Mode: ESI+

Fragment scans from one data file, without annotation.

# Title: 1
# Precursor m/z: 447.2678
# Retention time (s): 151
167.0704, 4 / 298.2015, 8 / 433.1349, 25 / 434.1382, 5
444.2598, 100 / 445.2629, 24
END

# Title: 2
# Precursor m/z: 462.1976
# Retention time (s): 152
73.0295, 6 / 85.0294, 7 / 96.8624, 8 / 97.0297, 6
115.0395, 6 / 127.0397, 3 / 133.0500, 4 / 145.0502, 7
388.3233, 4 / 462.1988, 100
END

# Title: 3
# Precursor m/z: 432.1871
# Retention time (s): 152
387.1292, 37 / 388.1326, 8 / 404.1559, 100 / 405.1592, 19
406.1647, 8 / 409.1111, 51 / 410.1144, 9 / 432.1871, 56
END

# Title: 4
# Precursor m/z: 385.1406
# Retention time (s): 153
163.0390, 72 / 177.0547, 35 / 181.0496, 27 / 195.0653, 50
233.0955, 18 / 245.1861, 34 / 363.1585, 90 / 374.1447, 30
379.1000, 35 / 385.1404, 100
END

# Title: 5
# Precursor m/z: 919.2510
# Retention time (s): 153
277.0920, 27 / 294.1185, 19 / 299.0739, 51 / 309.0970, 12
315.0478, 21 / 322.1498, 100 / 323.1531, 14 / 420.1867, 20
449.1080, 8 / 919.2506, 7
END

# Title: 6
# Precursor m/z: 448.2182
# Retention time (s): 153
91.0558, 3 / 96.8632, 7 / 119.1548, 3 / 154.9771, 3
274.0836, 3 / 305.8639, 3 / 384.1478, 3 / 448.2202, 100
END

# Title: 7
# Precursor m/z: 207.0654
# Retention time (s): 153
207.0654, 100
END

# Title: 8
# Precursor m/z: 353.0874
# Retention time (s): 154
96.8597, 4 / 96.8654, 1 / 149.0214, 11 / 186.2096, 1
208.1735, 1 / 227.0537, 5 / 353.0853, 100
END

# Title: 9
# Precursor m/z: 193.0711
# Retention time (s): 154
193.0711, 100
END

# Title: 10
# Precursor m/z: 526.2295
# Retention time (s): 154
163.0393, 23 / 195.0657, 31 / 277.0924, 26 / 288.1447, 23
299.0743, 52 / 315.0482, 27 / 322.1503, 100 / 355.1031, 22
360.1295, 24 / 526.2296, 28
END

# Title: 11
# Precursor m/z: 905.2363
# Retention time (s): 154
905.2363, 100
END

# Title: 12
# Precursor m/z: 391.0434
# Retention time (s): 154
163.0393, 91 / 277.0923, 20 / 322.1503, 29 / 355.1032, 85
356.1066, 15 / 370.1142, 90 / 371.1175, 17 / 372.1298, 100
373.1332, 18 / 375.0693, 20
END

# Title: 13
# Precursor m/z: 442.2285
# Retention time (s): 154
146.0812, 5 / 298.2014, 100 / 299.2046, 17 / 300.2069, 2
433.1342, 3
END

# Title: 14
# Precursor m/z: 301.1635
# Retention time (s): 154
163.0394, 68 / 164.0426, 7 / 181.0500, 9 / 207.0658, 9
225.0764, 17 / 277.0926, 57 / 278.0960, 7 / 294.1191, 38
299.0746, 100 / 301.1636, 21
END

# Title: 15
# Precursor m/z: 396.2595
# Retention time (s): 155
153.1275, 99 / 396.2595, 100
END

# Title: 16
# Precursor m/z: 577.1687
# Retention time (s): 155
138.0554, 14 / 146.0816, 28 / 299.0745, 11 / 322.1504, 51
451.1247, 100 / 452.1281, 24 / 521.2032, 12 / 556.2405, 92
557.2437, 27 / 561.1956, 24
END

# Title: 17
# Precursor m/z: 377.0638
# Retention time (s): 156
339.1081, 100 / 377.0638, 2
END

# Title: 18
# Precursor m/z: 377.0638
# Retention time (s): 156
96.8623, 25 / 128.9022, 15 / 201.1820, 14 / 214.2636, 13
356.2805, 15 / 377.0612, 100
END

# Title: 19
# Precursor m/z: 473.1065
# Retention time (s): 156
146.0815, 8 / 299.0745, 3 / 322.1503, 13 / 339.1082, 3
420.1875, 7 / 433.1142, 4 / 451.1247, 100 / 452.1279, 23
453.1301, 5 / 473.1066, 5
END

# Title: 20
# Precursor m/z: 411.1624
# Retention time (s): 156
96.8599, 1 / 249.1110, 2 / 411.1638, 100
END

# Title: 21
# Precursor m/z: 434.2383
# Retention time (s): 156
411.1624, 100 / 434.2383, 61
END

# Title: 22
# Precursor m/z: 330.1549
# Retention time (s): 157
72.9209, 74 / 85.0293, 89 / 86.0328, 32 / 96.8641, 100
108.8520, 30 / 121.0654, 53 / 122.0689, 62 / 163.0394, 62
190.1441, 29
END

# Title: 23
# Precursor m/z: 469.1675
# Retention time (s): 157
146.0809, 37 / 153.1271, 18 / 227.1272, 15 / 373.1826, 12
396.2586, 22 / 406.2064, 100 / 407.2097, 20 / 411.1617, 49
427.1356, 20 / 434.2375, 47
END

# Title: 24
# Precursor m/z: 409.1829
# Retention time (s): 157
96.8588, 1 / 96.8647, 1 / 409.1841, 100
END

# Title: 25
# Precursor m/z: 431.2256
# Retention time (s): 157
163.0391, 13 / 277.0921, 25 / 294.1187, 17 / 299.0741, 40
315.0479, 14 / 322.1500, 100 / 323.1534, 15 / 339.1078, 20
355.1027, 11 / 372.1294, 9
END

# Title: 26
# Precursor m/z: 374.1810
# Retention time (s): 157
96.8591, 16 / 96.8647, 21 / 111.9826, 13 / 145.0286, 10
164.0426, 12 / 177.0560, 30 / 195.0656, 22 / 241.9688, 11
316.3787, 13 / 374.1855, 100
END

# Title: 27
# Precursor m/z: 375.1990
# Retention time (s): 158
72.0724, 1 / 72.0818, 1 / 96.8632, 4 / 145.1546, 1
177.0548, 2 / 178.0580, 3 / 195.0650, 2 / 196.0695, 1
375.1998, 100
END

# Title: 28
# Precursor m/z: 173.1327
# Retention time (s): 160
173.1327, 100
END

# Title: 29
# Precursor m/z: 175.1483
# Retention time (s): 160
173.1327, 26 / 175.1483, 100
END

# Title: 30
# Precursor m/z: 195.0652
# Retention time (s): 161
195.0652, 100
END

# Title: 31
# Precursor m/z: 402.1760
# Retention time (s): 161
195.0652, 100 / 402.1760, 41
END

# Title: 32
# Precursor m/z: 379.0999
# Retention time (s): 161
195.0652, 100 / 379.0999, 26
END

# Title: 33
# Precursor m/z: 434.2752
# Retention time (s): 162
173.1327, 38 / 174.1360, 6 / 434.2752, 100
END

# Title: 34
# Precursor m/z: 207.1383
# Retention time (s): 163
207.1383, 100
END

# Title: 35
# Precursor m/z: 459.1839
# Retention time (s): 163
51.0186, 3 / 51.0207, 5 / 93.0519, 2 / 96.8638, 4
211.1294, 3 / 243.0463, 4 / 287.0376, 27 / 289.0530, 15
415.1962, 4 / 459.1850, 100
END

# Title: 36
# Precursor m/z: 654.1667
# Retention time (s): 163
130.0864, 11 / 146.0812, 100 / 163.0390, 38 / 189.1274, 8
209.1536, 22 / 319.0424, 7 / 406.2436, 14 / 434.2748, 19
459.1837, 8 / 654.1664, 9
END

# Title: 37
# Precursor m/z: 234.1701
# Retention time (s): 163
51.4228, 16 / 66.1213, 14 / 72.4248, 38 / 72.4282, 15
79.4914, 13 / 80.7361, 13 / 96.8618, 100 / 112.5338, 15
197.4612, 15
END

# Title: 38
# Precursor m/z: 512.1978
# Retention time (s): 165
163.0390, 60 / 207.1380, 43 / 245.1860, 100 / 303.0497, 38
312.0714, 31 / 314.0871, 34 / 344.1858, 41 / 409.1833, 28
432.2593, 48 / 474.1608, 46
END

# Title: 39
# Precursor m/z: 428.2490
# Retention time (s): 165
163.0391, 100 / 181.0498, 15 / 207.1383, 23 / 277.0922, 20
294.1187, 14 / 299.0742, 25 / 322.1501, 62 / 325.0922, 58
400.2184, 75 / 401.2219, 14
END

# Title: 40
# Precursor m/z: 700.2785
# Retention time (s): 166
341.1370, 13 / 342.1401, 3 / 700.2785, 100
END

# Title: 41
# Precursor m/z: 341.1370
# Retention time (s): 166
341.1370, 100
END

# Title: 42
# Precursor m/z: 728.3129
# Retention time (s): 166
700.2820, 100 / 701.2853, 35 / 702.2876, 10 / 705.2369, 15
706.2402, 5 / 728.3129, 11
END

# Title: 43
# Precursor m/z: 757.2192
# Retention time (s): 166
728.3129, 7 / 757.2192, 100
END

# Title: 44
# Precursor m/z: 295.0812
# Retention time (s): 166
295.0812, 100
END

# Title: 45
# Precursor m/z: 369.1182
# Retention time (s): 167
141.9586, 3 / 163.0389, 6 / 177.0546, 34 / 178.0579, 4
277.0917, 3 / 295.0811, 20 / 299.0737, 5 / 322.1495, 17
355.1024, 5 / 369.1180, 100
END

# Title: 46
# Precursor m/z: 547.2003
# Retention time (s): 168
525.2185, 22 / 547.2003, 100
END

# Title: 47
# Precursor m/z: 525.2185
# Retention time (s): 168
525.2185, 100
END

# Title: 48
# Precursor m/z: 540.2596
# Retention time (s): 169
141.9587, 32 / 163.0390, 39 / 177.0547, 60 / 182.9853, 30
342.1704, 29 / 344.0978, 66 / 400.2180, 59 / 406.2438, 33
525.2183, 38 / 540.2598, 100
END

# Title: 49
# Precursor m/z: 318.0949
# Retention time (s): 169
62.6299, 2 / 65.5985, 2 / 74.1646, 4 / 87.4863, 3
92.2988, 3 / 96.8627, 5 / 122.9269, 2 / 215.5591, 3
219.5191, 3 / 318.0955, 100
END

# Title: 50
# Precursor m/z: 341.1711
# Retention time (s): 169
63.0871, 15 / 96.8620, 100 / 137.0600, 21 / 314.9630, 17
END

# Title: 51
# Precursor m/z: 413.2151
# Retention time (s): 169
96.8624, 1 / 203.0533, 1 / 413.2160, 100
END

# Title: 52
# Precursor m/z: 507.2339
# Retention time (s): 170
163.0391, 45 / 322.1500, 39 / 325.0923, 18 / 369.1186, 28
439.1242, 100 / 440.1276, 23 / 456.1507, 18 / 461.1060, 33
484.1819, 71 / 507.2345, 28
END

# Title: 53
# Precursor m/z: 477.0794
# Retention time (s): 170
163.0386, 41 / 322.1491, 25 / 325.0913, 21 / 369.1175, 13
439.1230, 100 / 440.1263, 22 / 456.1493, 17 / 461.1046, 46
462.1081, 10 / 477.0787, 11
END

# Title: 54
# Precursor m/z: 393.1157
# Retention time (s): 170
59.8952, 2 / 87.1240, 2 / 96.8590, 4 / 350.9216, 2
393.1168, 100
END

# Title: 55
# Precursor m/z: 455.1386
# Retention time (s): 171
163.0392, 26 / 164.0424, 2 / 181.0499, 5 / 322.1504, 2
325.0926, 18 / 326.0959, 3 / 439.1248, 100 / 440.1280, 22
441.1299, 5
END

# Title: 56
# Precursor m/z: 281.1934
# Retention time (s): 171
130.0859, 29 / 231.1221, 3 / 281.1932, 100
END

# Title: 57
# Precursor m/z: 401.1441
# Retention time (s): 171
401.1441, 100
END

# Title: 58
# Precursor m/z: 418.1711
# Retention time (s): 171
401.1441, 42 / 418.1711, 100
END

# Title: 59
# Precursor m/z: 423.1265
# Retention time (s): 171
96.8623, 1 / 423.1275, 100
END

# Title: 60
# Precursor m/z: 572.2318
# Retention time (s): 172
130.0859, 6 / 280.1900, 100 / 281.1933, 18 / 282.2054, 84
283.2087, 15 / 296.2210, 3
END
